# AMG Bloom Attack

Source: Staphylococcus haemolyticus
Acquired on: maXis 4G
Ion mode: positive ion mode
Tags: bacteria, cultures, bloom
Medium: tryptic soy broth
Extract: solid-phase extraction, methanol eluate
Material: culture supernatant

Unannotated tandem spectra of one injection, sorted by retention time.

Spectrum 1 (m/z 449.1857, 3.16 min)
86.0847:4.0
116.0561:5.1
120.0644:3.2
123.0397:10.4
161.0876:2.0
169.1121:7.3
179.0955:58.4
180.0983:6.8
195.0871:1.8
207.0855:2.7
207.1277:1.9
215.1130:100.0
216.1154:10.3
217.1199:1.8
229.1241:2.0
235.0793:75.3
235.1128:6.9
236.0806:9.3
304.1323:2.8
403.1838:7.4
447.2117:4.1
449.1852:11.2

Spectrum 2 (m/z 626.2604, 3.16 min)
116.0565:14.9
160.0322:11.1
178.0409:46.2
179.0444:4.8
183.1285:39.2
184.1319:3.9
188.0238:11.5
206.0327:40.2
211.1205:71.8
212.1228:7.4
229.1289:10.0
273.1043:93.8
274.1063:13.2
301.0958:64.7
302.1001:10.1
326.1715:100.0
327.1736:18.5
398.1383:81.4
399.1414:18.5
483.2181:6.8
511.2106:21.3
512.2133:5.1

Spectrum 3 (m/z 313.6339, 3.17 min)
86.0856:22.5
116.0573:99.7
117.0600:6.2
132.0388:3.9
136.0342:3.3
160.0313:15.9
178.0406:87.1
179.0423:10.7
183.1270:5.9
186.0764:2.8
188.0256:12.1
200.1411:5.7
206.0331:52.5
207.0387:4.2
217.0463:2.8
231.0626:4.6
255.0963:3.9
273.1046:100.0
274.1089:15.1
275.1112:2.5
301.0972:58.3
302.0971:16.2

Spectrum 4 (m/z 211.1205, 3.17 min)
86.0858:9.5
87.0892:1.3
98.0469:2.8
98.0815:1.6
110.0503:2.6
114.0755:3.5
115.0428:1.4
126.1111:2.0
138.1129:3.1
142.0488:1.9
143.0385:1.5
154.0557:5.2
155.1346:3.0
164.0350:1.7
164.1317:1.7
168.1484:1.7
168.9574:1.3
183.1291:6.9
185.0487:2.7
192.1185:2.4
209.0438:1.3
211.1191:100.0

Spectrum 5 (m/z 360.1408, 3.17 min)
103.0267:28.3
155.0547:15.7
156.0630:37.8
167.0530:16.1
168.0611:38.0
170.0771:15.0
181.0701:15.3
182.0756:21.2
194.0756:12.0
214.0608:16.8
224.1194:15.6
258.1216:38.9
270.1186:71.9
282.1178:39.7
296.1314:19.9
300.1261:74.3
301.1274:17.5
314.1405:13.3
324.1233:15.7
342.1324:14.7
358.2109:20.4
360.1405:100.0

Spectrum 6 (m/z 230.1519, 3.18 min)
84.0710:1.5
86.0537:1.2
86.0868:88.2
99.0695:21.0
121.0184:1.1
132.0877:100.0
133.0905:9.6
154.0862:1.1
181.0798:7.7
184.1165:1.1
184.1525:9.2
188.0886:1.1
203.0008:1.1
212.0874:1.5
225.0945:1.1
230.1523:8.6

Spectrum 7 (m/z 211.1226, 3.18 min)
86.0868:14.3
98.0510:7.2
99.0574:2.2
114.0782:2.6
136.0984:2.4
137.1136:1.7
138.1124:2.8
143.0492:1.5
143.9849:1.9
144.0550:1.3
154.0571:2.5
155.1406:4.5
159.1001:1.6
164.0903:2.5
169.0632:1.3
183.0689:1.4
183.1312:6.7
185.0474:1.5
189.0683:1.5
192.0384:1.9
196.0406:1.3
211.1225:100.0

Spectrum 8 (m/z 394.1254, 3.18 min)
91.0442:11.9
103.0267:39.8
155.0558:22.4
156.0664:29.3
157.0711:9.9
167.0556:9.5
168.0641:24.8
180.0654:14.6
258.0996:10.3
292.1055:27.7
304.1025:80.4
305.1051:18.1
316.0995:48.0
330.1190:21.6
334.1118:89.5
335.1151:25.3
346.1148:9.3
348.1271:18.1
358.1121:10.7
376.1145:12.8
392.1954:32.6
394.1260:100.0

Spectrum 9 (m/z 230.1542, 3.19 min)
86.0878:61.4
87.0910:3.5
99.0696:23.8
132.0889:100.0
133.0928:6.5
181.0837:2.3
184.1512:4.4
185.1536:1.4
230.1546:4.9

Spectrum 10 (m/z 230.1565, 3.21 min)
86.0881:47.4
99.0700:16.9
113.1018:2.2
114.0841:1.7
115.0529:2.3
118.0787:4.0
125.0320:2.0
125.0593:2.6
132.0905:100.0
133.0917:4.1
144.0674:1.6
150.0630:1.8
154.0622:1.6
156.0684:2.1
180.0361:1.9
181.0816:11.2
184.1533:8.9
185.0481:2.3
188.0507:1.8
203.0864:2.8
212.0872:4.8
220.0441:3.6

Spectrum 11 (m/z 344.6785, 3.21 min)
84.0349:13.1
86.0903:6.1
101.0617:16.2
115.0765:18.0
116.0620:7.7
120.0695:7.8
130.0390:11.2
137.0936:16.1
147.0667:24.9
153.0894:39.7
193.1546:19.2
198.1025:6.9
209.1296:27.7
221.1472:59.7
222.1485:6.1
227.0868:34.3
229.1358:6.2
244.1059:29.2
245.1113:6.9
249.1386:100.0
250.1418:21.1
283.1713:6.7

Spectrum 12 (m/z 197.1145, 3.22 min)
83.0785:1.7
86.0775:2.6
98.0533:10.4
100.0672:2.3
110.0441:2.3
113.0624:1.6
124.1024:7.0
127.0805:2.1
137.0610:1.7
142.1301:2.1
149.0670:1.4
153.0544:1.8
154.0650:5.9
166.1315:2.6
169.1210:9.3
170.1192:2.5
171.1270:1.2
178.1092:2.2
180.0472:1.1
197.1138:100.0

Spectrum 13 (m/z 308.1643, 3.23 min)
86.0903:1.1
91.0460:2.0
100.0296:1.1
103.0459:2.5
119.0403:8.8
123.0342:12.8
127.1029:7.6
128.1074:2.0
136.0657:73.0
137.0651:5.3
147.0329:4.7
149.0538:2.6
165.0431:26.8
166.0449:3.5
182.0682:100.0
183.0709:11.0
260.0917:1.2
262.1649:3.8
263.1177:1.1
278.1615:1.7
306.0956:3.5
306.1958:1.3

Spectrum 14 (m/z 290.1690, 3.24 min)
86.0890:0.9
110.0645:1.3
116.0639:1.3
122.0858:0.9
135.0465:1.1
148.0761:3.2
164.0706:1.2
168.0430:2.4
176.0710:4.8
177.0746:1.0
186.0918:1.4
204.0654:4.4
205.0710:2.9
220.1297:1.0
242.1509:2.7
247.1166:5.6
248.1241:27.1
249.1257:3.7
251.1349:1.1
262.1746:2.4
288.1485:4.4
290.1686:100.0

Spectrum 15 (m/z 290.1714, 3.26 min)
86.0926:10.4
109.0715:7.1
110.0656:7.1
116.0611:4.0
121.0758:3.4
137.0611:4.6
148.0794:6.6
166.0810:3.3
168.0423:4.1
190.0911:5.0
204.0676:8.5
205.0723:7.6
223.1375:5.0
247.1190:6.3
247.1514:3.7
248.1260:50.8
249.1322:16.1
251.1371:3.7
262.1809:5.0
267.0760:3.4
288.1607:7.5
290.1743:100.0

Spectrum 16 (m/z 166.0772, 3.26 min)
82.0597:8.7
93.0670:4.8
96.0742:16.0
103.0482:5.7
104.0518:2.3
107.0439:3.7
109.0737:1.9
111.1110:10.5
112.1175:2.1
120.0730:100.0
121.0770:9.9
122.0792:2.7
123.0077:2.0
123.0833:3.3
126.8804:2.6
138.0111:2.6
138.1201:37.3
139.1165:7.7
146.0783:2.0
147.0947:2.5
162.0008:2.0
166.0777:13.6

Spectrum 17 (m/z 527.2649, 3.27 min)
86.0943:1.1
120.0770:1.6
145.0578:2.6
172.0683:10.0
173.0684:1.1
182.0523:1.6
185.0400:3.3
200.0623:100.0
201.0650:10.7
229.1460:23.4
230.1499:3.2
271.1335:36.8
272.1357:5.8
299.1264:54.9
300.1288:7.5
301.1337:1.5
303.1598:1.0

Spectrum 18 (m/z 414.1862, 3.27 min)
116.0671:13.6
136.1048:7.2
137.0673:7.2
144.0775:9.2
156.0816:8.6
164.0863:7.9
169.0675:28.4
170.0786:9.2
172.1248:19.4
182.1115:21.8
183.1030:8.7
188.0637:36.8
215.0701:13.2
229.1173:8.3
247.1399:18.9
255.1008:9.9
299.1137:10.1
340.1913:17.3
368.1804:25.8
386.1946:36.7
412.2078:8.9
414.1852:100.0

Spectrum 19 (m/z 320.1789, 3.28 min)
75.0237:11.6
86.0901:7.8
102.0527:5.5
116.0662:45.3
119.0537:7.3
146.0734:5.9
147.0551:5.6
149.0206:10.8
166.0483:64.3
174.0586:6.9
180.1695:17.8
183.1418:5.5
192.0697:29.2
202.0566:9.3
210.1802:16.2
220.0631:25.3
245.0995:9.2
256.1835:100.0
257.1847:11.3
287.1397:49.7
288.1405:8.1
315.1352:32.2

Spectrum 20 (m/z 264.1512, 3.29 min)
82.0637:12.0
118.0610:12.0
120.0782:80.3
121.0687:11.1
123.0858:14.1
124.0901:9.0
130.9879:11.5
136.0918:8.5
143.0707:8.5
144.0767:20.5
162.0837:8.5
163.9768:9.8
166.0801:100.0
184.0589:10.3
191.0432:15.8
192.0218:10.3
220.1160:8.1
223.1689:20.5
226.0507:9.0
234.1825:9.8
235.1494:17.9
262.1013:12.4

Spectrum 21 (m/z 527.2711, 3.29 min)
86.0919:5.4
116.0675:4.6
171.0575:2.3
172.0706:17.1
185.0401:2.9
198.0618:2.3
200.0641:100.0
201.0660:17.6
220.0636:2.5
227.1115:3.9
229.1468:27.0
230.1553:4.2
244.1232:3.3
271.1377:29.3
272.1408:5.2
273.1399:3.8
299.1281:28.3
300.1352:10.3
303.1628:3.0
315.1367:2.9
321.1435:2.3
365.2109:2.3

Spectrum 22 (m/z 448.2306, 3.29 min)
84.0782:7.2
86.0942:17.2
118.0799:6.9
120.0764:100.0
130.0618:14.4
144.0742:6.8
158.0925:8.3
169.0691:30.1
170.0864:13.7
188.0641:13.3
190.0774:8.1
206.1124:12.3
207.1116:7.2
215.0749:22.9
216.0943:26.8
217.0923:8.5
229.0927:8.3
255.1001:6.5
265.1465:10.0
374.1778:8.4
402.1740:13.0
420.1786:39.2

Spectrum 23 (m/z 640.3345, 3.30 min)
116.0682:13.8
154.1188:9.5
174.0617:9.8
183.1452:38.7
192.0721:59.7
193.0770:7.0
202.0566:10.5
211.1394:43.5
220.0670:44.0
221.0684:9.5
229.1484:8.7
263.1324:6.7
287.1442:100.0
288.1481:21.5
315.1386:38.5
316.1445:6.6
326.2009:69.2
327.2036:8.4
360.1837:18.6
412.1902:51.9
413.1929:10.7
525.2704:13.2

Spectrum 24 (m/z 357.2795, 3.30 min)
112.0849:4.7
116.0654:4.6
156.0719:1.9
158.0858:3.8
159.0935:2.1
168.0724:1.3
174.0993:1.4
175.1149:11.2
183.1008:1.5
185.0673:2.4
195.0423:1.3
209.0930:1.3
210.1224:2.1
213.0646:2.1
256.1295:1.3
284.1181:1.8
298.2365:3.2
310.1173:4.9
311.1621:1.4
338.1084:2.3
340.2513:4.4
357.2796:100.0

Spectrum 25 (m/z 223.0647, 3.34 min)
133.0719:10.2
135.0472:12.4
137.0238:16.9
151.0253:10.2
163.0753:12.9
166.0972:11.6
167.1148:20.4
169.0379:10.7
178.1238:13.3
180.9453:9.8
190.1152:10.2
190.9975:27.6
196.1348:15.1
197.9747:13.3
207.0342:11.1
208.0338:18.7
209.0124:21.3
210.1259:12.4
211.0298:9.8
213.0124:18.2
214.1015:13.8
223.0654:100.0

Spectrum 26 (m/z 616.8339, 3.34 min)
84.0420:9.2
86.0943:15.5
118.0838:10.3
180.1031:100.0
182.1193:21.2
182.1555:15.3
183.1215:12.0
199.1106:12.9
217.1346:15.3
223.1795:18.5
227.1055:28.7
229.1184:8.0
229.1564:11.5
245.1109:10.3
251.1777:60.4
279.1710:90.3
280.1724:18.9
307.1688:33.0
344.1848:58.4
345.1837:15.1
381.2187:8.6
404.2217:19.5

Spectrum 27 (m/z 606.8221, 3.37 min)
86.0957:11.3
133.0609:10.1
136.0758:82.7
154.1224:22.2
155.0814:26.1
182.1187:10.8
213.0856:10.8
217.1329:19.5
227.1037:15.3
230.1144:100.0
231.1178:16.3
245.1288:12.3
252.1322:14.5
337.2246:22.2
342.1844:11.1
344.1838:35.9
345.1864:12.1
365.2205:26.8
399.2015:11.0
472.2367:10.2
583.3240:16.9
594.3260:13.7

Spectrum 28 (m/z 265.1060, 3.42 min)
82.0717:8.7
91.0488:6.8
118.0682:6.5
120.0807:7.9
128.9828:7.0
136.1057:5.6
144.0683:7.0
166.0888:19.7
179.0571:8.7
211.0976:9.3
213.0703:8.2
219.1526:11.8
222.0786:8.2
225.0471:5.9
226.0402:7.3
227.0042:6.5
238.1886:9.6
247.1843:7.9
247.2066:7.0
249.1357:8.7
250.0584:6.2
265.1043:100.0

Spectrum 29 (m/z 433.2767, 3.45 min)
84.0788:20.6
86.0955:100.0
102.0564:6.8
120.0775:8.6
129.1012:33.4
143.1180:35.8
171.1141:11.1
174.1272:12.6
185.1653:4.8
215.1324:7.3
217.1285:4.7
227.1039:5.5
233.1653:5.2
239.1804:4.8
243.1379:10.4
244.1270:5.5
245.1422:5.3
288.2131:7.4
315.2103:6.8
343.2133:4.3
389.2681:4.3
431.2103:5.9

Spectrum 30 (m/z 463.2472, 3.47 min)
84.0800:10.5
86.0941:21.9
107.0471:9.5
120.0804:87.8
121.0846:12.8
132.0997:11.5
177.0641:8.7
184.0941:8.2
193.0958:48.9
194.0981:12.2
195.1142:9.9
215.1407:31.7
229.1562:45.7
251.1058:28.8
251.1519:9.9
263.1549:8.4
271.1365:10.7
286.1788:8.4
299.1375:100.0
300.1435:18.6
399.2014:12.5
461.2875:10.2
